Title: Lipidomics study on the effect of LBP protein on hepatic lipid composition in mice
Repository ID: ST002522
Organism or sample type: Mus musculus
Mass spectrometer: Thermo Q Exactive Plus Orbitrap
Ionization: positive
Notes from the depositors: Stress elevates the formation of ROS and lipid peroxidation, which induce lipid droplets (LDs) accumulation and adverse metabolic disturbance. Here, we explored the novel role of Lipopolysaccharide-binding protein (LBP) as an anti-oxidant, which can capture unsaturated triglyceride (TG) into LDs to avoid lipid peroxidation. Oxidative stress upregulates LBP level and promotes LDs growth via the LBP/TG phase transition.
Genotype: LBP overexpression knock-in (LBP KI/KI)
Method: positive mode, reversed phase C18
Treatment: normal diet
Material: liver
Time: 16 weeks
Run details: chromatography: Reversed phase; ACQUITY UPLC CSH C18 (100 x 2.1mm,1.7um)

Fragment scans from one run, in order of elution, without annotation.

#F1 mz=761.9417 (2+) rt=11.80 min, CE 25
86.0973 4
184.0742 100
185.0770 8
204.0880 4
264.2698 26
301.5560 5
302.0565 5
363.0604 4
381.0731 4
497.8459 7
566.1398 6
599.3906 36
608.3965 17
632.6359 6

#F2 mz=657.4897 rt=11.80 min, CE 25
91.0556 52
158.0962 77
520.0367 60
619.8073 64
657.4824 100

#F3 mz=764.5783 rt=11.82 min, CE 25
102.1285 100
605.2129 3
623.5007 9

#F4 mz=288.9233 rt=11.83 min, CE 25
90.9776 100
220.9354 53

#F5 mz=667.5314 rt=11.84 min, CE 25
102.1286 2
159.1137 1
163.9252 1
166.8757 1
264.2213 1
329.2459 1
339.2906 2
361.2729 1
403.1703 1
469.4169 1
667.5286 100

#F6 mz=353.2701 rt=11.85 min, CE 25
80.9488 30
81.0707 49
90.9772 34
95.0862 41
109.1018 28
121.1020 42
135.1172 21
137.1324 22
164.9208 24
183.1392 23
217.0818 26
261.2202 26
279.2326 34
353.2751 100

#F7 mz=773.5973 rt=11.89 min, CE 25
86.0974 4
184.0741 100
632.5720 10

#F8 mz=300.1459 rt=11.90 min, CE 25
89.0604 2
133.0863 3
155.9957 1
246.2300 1
247.1693 2
265.1825 2
265.2158 2
283.1192 1
300.1454 100

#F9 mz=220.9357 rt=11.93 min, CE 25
90.9776 100
119.0867 3
175.1488 3
203.1073 5
203.1804 4

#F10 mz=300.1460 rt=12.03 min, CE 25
81.0709 1
89.0604 3
91.0233 1
95.0863 2
106.0657 1
109.1016 1
133.0869 2
208.1752 1
227.1940 1
265.1820 2
265.2144 2
283.1149 2
283.1858 1
300.1456 100

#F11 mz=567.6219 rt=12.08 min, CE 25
88.1130 100
226.9533 4
480.5158 42

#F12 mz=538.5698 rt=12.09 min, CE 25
168.0566 16
288.9221 16
299.0633 42
301.0602 34
417.0357 20
480.5154 100
510.5453 12
